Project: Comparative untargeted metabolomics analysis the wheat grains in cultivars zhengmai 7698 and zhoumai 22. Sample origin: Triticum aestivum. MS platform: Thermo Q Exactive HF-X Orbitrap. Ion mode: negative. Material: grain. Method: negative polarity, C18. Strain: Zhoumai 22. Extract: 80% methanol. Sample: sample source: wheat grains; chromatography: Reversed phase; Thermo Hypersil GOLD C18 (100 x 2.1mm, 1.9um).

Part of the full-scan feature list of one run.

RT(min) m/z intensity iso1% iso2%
5.20 407.0453 1.3e6 - -
5.21 429.1043 8.6e6 19 -
5.21 351.1198 6.6e6 19 -
5.21 293.1243 4.5e6 - -
5.21 451.0862 2.1e6 - -
5.21 409.1361 1.7e6 - -
5.21 327.1085 1.4e6 - -
5.21 407.1566 1.3e6 - -
5.21 725.1939 3.2e6 - -
5.21 557.2091 3.0e6 - -
5.21 392.1499 2.7e6 - -
5.21 549.2554 2.2e6 - -
5.21 459.1878 2.2e6 - -
5.21 595.2616 1.8e6 - -
5.21 287.0353 1.8e6 - -
5.21 711.2616 1.6e6 - -
5.21 565.1290 1.5e6 - -
5.21 626.1733 1.5e6 - -
5.21 209.0453 1.4e6 - -
5.22 305.1613 6.8e6 14 -
5.22 261.0414 6.1e6 - -
5.22 335.1726 5.1e6 - -
5.22 181.0500 4.8e6 - -
5.22 357.1195 4.6e6 - -
5.22 130.0652 4.5e6 - -
5.22 285.1457 4.2e6 - -
5.22 491.1244 4.0e6 31 -
5.22 199.0608 3.9e6 - -
5.22 381.0807 3.6e6 - -
5.22 565.1934 3.5e6 - -
5.22 204.0795 3.3e6 - -
5.22 381.1770 3.1e6 - -
5.22 159.0919 2.9e6 - -
5.22 227.1035 2.9e6 - -
5.22 545.1992 2.8e6 - -
5.22 263.0386 2.2e6 - -
5.22 255.0872 2.1e6 - -
5.22 485.0920 2.1e6 - -
5.22 665.1578 2.1e6 - -
5.22 649.2091 2.1e6 - -
5.22 196.0247 1.9e6 - -
5.22 207.0657 1.9e6 - -
5.22 259.1188 1.9e6 - -
5.22 721.2199 1.7e6 - -
5.22 709.2237 1.7e6 - -
5.22 394.1717 1.5e6 - -
5.22 305.1244 1.3e6 - -
5.22 405.1770 1.3e6 - -
5.23 534.1469 9.2e6 28 -
5.23 217.1078 7.6e6 - -
5.23 171.0114 6.1e6 - -
5.23 451.1371 5.1e6 24 -
5.23 333.0406 5.1e6 - -
5.23 469.0966 3.9e6 - -
5.23 249.0880 3.8e6 - -
5.23 549.1838 3.4e6 - -
5.23 583.2046 3.0e6 - -
5.23 261.1345 2.3e6 - -
5.23 881.3001 2.1e6 48 -
5.23 229.1555 2.1e6 - -
5.23 177.0550 2.1e6 - -
5.23 134.0363 2.0e6 - -
5.23 451.2192 1.9e6 - -
5.23 186.0555 1.9e6 - -
5.23 157.0762 1.9e6 - -
5.23 191.0127 1.9e6 - -
5.23 337.1506 1.8e6 - -
5.23 723.2105 1.7e6 - -
5.23 609.1465 1.6e6 - -
5.23 737.2153 1.6e6 - -
5.23 162.0314 1.6e6 - -
5.23 321.1012 1.6e6 - -
5.23 453.1618 1.5e6 - -
5.23 539.1649 1.5e6 - -
5.23 297.0981 1.4e6 - -
5.23 461.1671 1.3e6 - -
5.23 743.2401 1.3e6 - -
5.24 445.1355 9.4e6 21 -
5.24 423.1513 9.1e6 19 -
5.24 447.1874 6.8e6 23 -
5.24 695.2681 5.3e6 40 -
5.24 551.1775 3.4e6 24 -
5.24 293.0524 2.8e6 - -
5.24 503.1410 2.7e6 - -
5.24 249.0193 2.2e6 - -
5.24 251.0925 2.0e6 - -
5.24 221.0928 1.8e6 - -
5.24 605.2718 1.7e6 - -
5.24 265.0359 1.7e6 - -
5.24 679.2103 1.6e6 - -
5.24 450.1258 1.5e6 - -
5.24 431.1217 1.4e6 - -
5.24 217.0131 1.4e6 - -
5.24 267.0876 1.3e6 - -
5.25 559.1675 9.0e6 26 -
5.25 243.0510 6.2e6 - -
5.25 175.0605 5.0e6 - -
5.25 381.0951 2.6e6 - -
5.25 499.1444 2.0e6 - -
5.25 463.0925 1.8e6 - -
5.25 451.2562 1.6e6 - -
5.25 224.0544 1.4e6 - -
5.25 421.1717 1.3e6 - -
5.26 116.0706 4.9e6 - -
5.26 144.0657 4.7e6 - -
5.26 467.1592 4.0e6 - -
5.26 219.1235 3.9e6 - -
5.26 585.1825 3.9e6 - -
5.26 449.1455 3.5e6 - -
5.26 315.1453 1.7e6 - -
5.26 249.0405 1.7e6 - -
5.26 157.0498 1.7e6 - -
5.26 524.1992 1.6e6 - -
5.26 199.0020 1.5e6 - -
5.26 514.1828 1.5e6 - -
5.26 333.1920 1.3e6 - -
5.27 547.1673 8.0e6 28 -
5.27 491.1786 7.6e6 25 -
5.27 525.1614 6.4e6 25 39
5.27 293.1006 5.6e6 - -
5.27 557.1494 2.8e6 - -
5.27 465.1437 2.5e6 - -
5.27 345.1175 2.4e6 - -
5.27 305.0701 2.2e6 - -
5.27 669.2618 2.0e6 - -
5.27 419.1562 1.9e6 - -
5.27 190.0498 1.6e6 - -
5.28 452.2196 6.3e6 25 -
5.28 289.1658 3.4e6 - -
5.28 789.2131 3.3e6 - -
5.28 301.1296 2.5e6 - -
5.28 167.0315 2.1e6 - -
5.28 482.2298 2.1e6 - -
5.28 222.9832 1.8e6 - -
5.28 755.1791 1.8e6 - -
5.28 495.1521 1.6e6 - -
5.28 171.0656 1.6e6 - -
5.28 179.0707 1.4e6 - -
5.28 635.2551 1.4e6 - -
5.28 405.1017 1.3e6 - -
5.29 303.1460 5.1e6 - -
5.29 591.2661 2.7e6 - -
5.29 400.1245 2.4e6 - -
5.29 333.1569 2.0e6 - -
5.29 120.9896 1.8e6 - -
5.29 190.0543 1.7e6 - -
5.29 158.9865 1.7e6 - -
5.29 909.2654 1.4e6 - -
5.29 373.1504 1.3e6 - -
5.30 567.1725 7.0e6 30 -
5.30 265.0718 5.6e6 - -
5.30 325.0939 5.3e6 - -
5.30 477.1614 2.9e6 - -
5.30 182.0452 2.3e6 - -
5.30 162.9816 2.2e6 - -
5.30 403.1252 1.8e6 - -
5.30 250.0333 1.5e6 - -
5.30 901.2419 1.3e6 - -
5.30 369.1207 1.3e6 - -
5.30 246.0982 1.3e6 - -
5.31 123.0076 2.3e6 - -
5.31 123.0315 1.8e6 - -
5.31 621.1002 1.8e6 - -
5.31 739.2122 1.8e6 - -
5.31 201.0764 1.8e6 - -
5.31 152.0106 1.4e6 - -
5.31 177.0914 1.4e6 - -
5.32 232.0825 9.6e6 - -
5.32 485.2035 7.3e6 24 -
5.32 355.1038 6.3e6 18 -
5.32 244.0284 5.5e6 - -
5.32 117.0546 3.7e6 - -
5.32 503.1782 3.7e6 - -
5.32 277.1227 3.4e6 - -
5.32 585.1225 3.0e6 - -
5.32 207.1022 2.7e6 - -
5.32 165.0550 2.4e6 - -
5.32 167.0344 2.3e6 - -
5.32 691.1500 2.1e6 - -
5.32 563.3803 1.9e6 - -
5.32 118.9914 1.7e6 - -
5.32 337.0909 1.7e6 - -
5.32 232.1188 1.6e6 - -
5.32 166.9953 1.5e6 - -
5.32 443.0995 1.4e6 - -
5.32 225.1131 1.3e6 - -
5.33 435.0911 5.9e6 25 -
5.33 387.1662 4.9e6 - -
5.33 713.1734 4.4e6 36 -
5.33 699.1165 4.2e6 36 -
5.33 495.1182 2.8e6 - -
5.33 254.0646 2.8e6 - -
5.33 661.1397 2.0e6 - -
5.33 562.8883 1.9e6 - -
5.33 275.1040 1.5e6 - -
5.33 214.0717 1.4e6 - -
5.33 353.0669 1.3e6 - -
5.34 443.1197 9.3e6 22 -
5.34 389.1820 8.7e6 19 -
5.34 364.1614 6.4e6 - -
5.34 591.1941 4.6e6 26 -
5.34 887.2838 2.9e6 45 -
5.34 577.2149 2.8e6 - -
5.34 633.2054 2.4e6 - -
5.34 285.1346 1.9e6 - -
5.34 697.2358 1.8e6 - -
5.34 450.1025 1.7e6 - -
5.34 743.2776 1.5e6 - -
5.34 639.1926 1.3e6 - -
5.35 857.2732 6.2e6 43 -
5.35 195.0657 4.6e6 - -
5.35 239.0560 4.0e6 - -
5.35 161.0811 4.0e6 - -
5.35 177.0190 3.6e6 - -
5.35 395.0632 3.2e6 - -
5.35 627.1548 2.7e6 - -
5.35 617.2257 2.2e6 - -
5.35 300.1089 2.0e6 - -
5.35 837.1857 2.0e6 - -
5.35 727.2462 1.9e6 - -
5.35 235.0038 1.7e6 - -
5.35 425.0887 1.6e6 - -
5.35 507.1517 1.6e6 - -
5.35 657.1653 1.4e6 - -
5.35 402.0871 1.4e6 - -
5.35 529.1548 1.3e6 - -
5.35 499.1284 1.3e6 - -
5.36 387.1303 8.5e6 20 11
5.36 477.1043 6.7e6 22 -
5.36 545.1305 6.7e6 30 -
5.36 253.1082 5.6e6 - -
5.36 381.1406 4.6e6 - -
5.36 485.1787 4.2e6 - -
5.36 225.0766 3.9e6 - -
5.36 259.1300 3.6e6 - -
5.36 466.2350 3.5e6 - -
5.36 556.1949 3.5e6 - -
5.36 539.1771 3.4e6 - -
5.36 499.1077 3.4e6 - -
5.36 553.1565 2.5e6 - -
5.36 251.0535 2.5e6 - -
5.36 519.2083 2.4e6 - -
5.36 496.2457 2.4e6 - -
5.36 196.9834 2.2e6 - -
5.36 211.0972 2.1e6 - -
5.36 125.0233 1.9e6 - -
5.36 261.0881 1.9e6 - -
5.36 481.0970 1.8e6 - -
5.36 707.2582 1.7e6 - -
5.36 405.2392 1.7e6 - -
5.36 423.2496 1.4e6 - -
5.36 511.1099 1.4e6 - -
5.36 407.1571 1.3e6 - -
5.37 183.0656 8.5e6 - -
5.37 455.1176 5.4e6 21 -
5.37 148.0759 4.7e6 - -
5.37 342.1204 4.5e6 - -
5.37 457.1359 4.0e6 - -
5.37 179.0345 3.3e6 - -
5.37 145.0071 2.2e6 - -
5.37 509.1667 2.1e6 - -
5.37 135.0441 2.1e6 - -
5.37 267.0875 2.0e6 - -
5.37 601.1774 1.8e6 - -
5.37 523.1462 1.6e6 - -
5.37 567.0952 1.5e6 - -
5.37 483.2085 1.3e6 - -
5.37 671.1576 1.3e6 - -
5.38 473.1669 2.8e6 - -
5.38 186.9818 2.6e6 - -
5.38 281.0666 2.4e6 - -
5.38 469.1174 1.8e6 - -
5.38 395.1112 1.6e6 - -
5.38 185.0813 1.3e6 - -
5.39 603.1703 7.9e6 29 -
5.39 332.1254 7.1e6 - -
5.39 533.1875 6.9e6 23 -
5.39 649.2122 6.4e6 33 -
5.39 329.1396 5.0e6 - -
5.39 417.1778 3.8e6 - -
5.39 627.2302 3.6e6 - -
5.39 468.1506 2.6e6 - -
5.39 363.0759 2.4e6 - -
5.39 216.9928 2.1e6 - -
5.39 354.1073 2.1e6 - -
5.39 827.2646 2.0e6 - -
5.39 322.0932 1.7e6 - -
5.39 447.1502 1.6e6 - -
5.39 401.1609 1.4e6 - -
5.39 389.1605 1.4e6 - -
5.39 135.0078 1.4e6 - -
5.39 240.9741 1.4e6 - -
5.39 493.1545 1.4e6 - -
5.39 407.1929 1.3e6 - -
5.39 511.1453 1.3e6 - -
5.39 361.1514 1.3e6 - -
5.40 459.1511 7.0e6 25 -
5.40 633.1804 6.6e6 32 -
5.40 209.0035 5.5e6 - -
5.40 345.1171 4.5e6 - -
5.40 484.1827 3.8e6 - -
5.40 979.3097 3.0e6 43 -
5.40 547.2399 2.5e6 - -
5.40 530.1882 2.3e6 - -
5.40 109.0284 1.9e6 - -
5.40 210.0768 1.6e6 - -
5.40 359.1140 1.6e6 - -
5.40 419.1348 1.6e6 - -
5.40 637.2138 1.5e6 - -
5.40 871.2883 1.3e6 - -
5.41 194.9880 6.6e6 - -
5.41 539.1410 3.7e6 - -
5.41 669.2604 2.6e6 - -
5.41 459.1112 2.3e6 - -
5.41 607.2028 1.9e6 - -
5.41 243.1714 1.4e6 - -
5.42 211.0244 5.4e6 - -
5.42 152.9960 4.9e6 - -
5.42 255.1238 4.6e6 - -
5.42 295.0824 3.1e6 - -
5.42 132.9896 2.9e6 - -
5.42 949.2979 2.2e6 56 -
5.42 215.0823 1.7e6 - -
5.42 597.2208 1.6e6 - -
5.42 1225.3819 1.4e6 - -
5.42 409.1718 1.4e6 - -
5.42 499.1810 1.4e6 - -
5.42 807.3095 1.3e6 - -
5.43 195.0294 8.6e6 - -
5.43 551.2140 6.7e6 30 -
5.43 389.1245 5.6e6 22 -
5.43 609.1824 3.1e6 - -
5.43 195.0070 2.9e6 - -
5.43 577.1928 2.9e6 - -
5.43 421.1633 2.6e6 - -
5.43 615.2087 2.4e6 - -
5.43 639.2499 2.0e6 - -
5.43 206.0818 2.0e6 - -
5.43 221.0451 1.8e6 - -
5.43 621.1836 1.7e6 - -
5.43 297.1343 1.7e6 - -
5.43 259.0726 1.6e6 - -
5.43 327.1239 1.6e6 - -
5.43 136.0156 1.5e6 - -
5.43 783.2733 1.3e6 - -
5.44 691.1889 9.8e6 34 -
5.44 595.2039 8.4e6 36 -
5.44 385.1868 4.8e6 - -
5.44 208.9838 4.3e6 - -
5.44 533.1667 4.0e6 - -
5.44 457.1719 3.6e6 - -
5.44 227.0923 2.7e6 - -
5.44 579.1721 2.5e6 - -
5.44 429.0994 2.3e6 - -
5.44 403.1392 1.8e6 - -
5.44 528.1987 1.8e6 - -
5.44 561.2194 1.7e6 - -
5.44 799.2328 1.6e6 - -
5.44 373.0936 1.5e6 - -
5.44 457.1927 1.5e6 - -
5.45 323.1255 7.9e6 - -
5.45 212.9977 6.9e6 - -
5.45 501.1616 4.4e6 - -
5.45 570.1734 4.0e6 30 -
5.45 131.0702 2.9e6 - -
5.45 115.0389 2.2e6 - -
5.45 467.1771 2.1e6 - -
5.45 411.1876 1.7e6 - -
5.45 265.0303 1.5e6 - -
5.45 403.1032 1.5e6 - -
5.45 183.0067 1.3e6 - -
5.46 434.1070 6.9e6 22 -
5.46 159.0655 5.4e6 - -
5.46 142.9916 5.3e6 - -
5.46 233.0039 4.1e6 - -
5.46 590.2099 3.1e6 41 -
5.46 142.0652 3.0e6 - -
5.46 250.0720 2.8e6 - -
5.46 371.1345 2.6e6 - -
5.46 611.2568 2.3e6 - -
5.46 511.2398 2.2e6 - -
5.46 721.2375 2.1e6 - -
5.46 554.1782 2.0e6 - -
5.46 268.0809 2.0e6 - -
5.46 369.1347 2.0e6 - -
5.46 385.0933 1.8e6 - -
5.46 272.9805 1.8e6 - -
5.46 205.1230 1.6e6 - -
5.46 471.1870 1.4e6 - -
5.46 509.1303 1.3e6 - -
5.47 427.1974 7.6e6 23 -
5.47 579.2091 4.9e6 - -
5.47 473.2033 4.0e6 - -
5.47 491.1935 3.7e6 - -
5.47 481.1379 3.4e6 - -
5.47 334.1510 3.0e6 - -
5.47 363.1666 3.0e6 - -
5.47 465.1980 2.7e6 - -
5.47 443.1567 2.6e6 - -
5.47 759.2526 2.3e6 - -
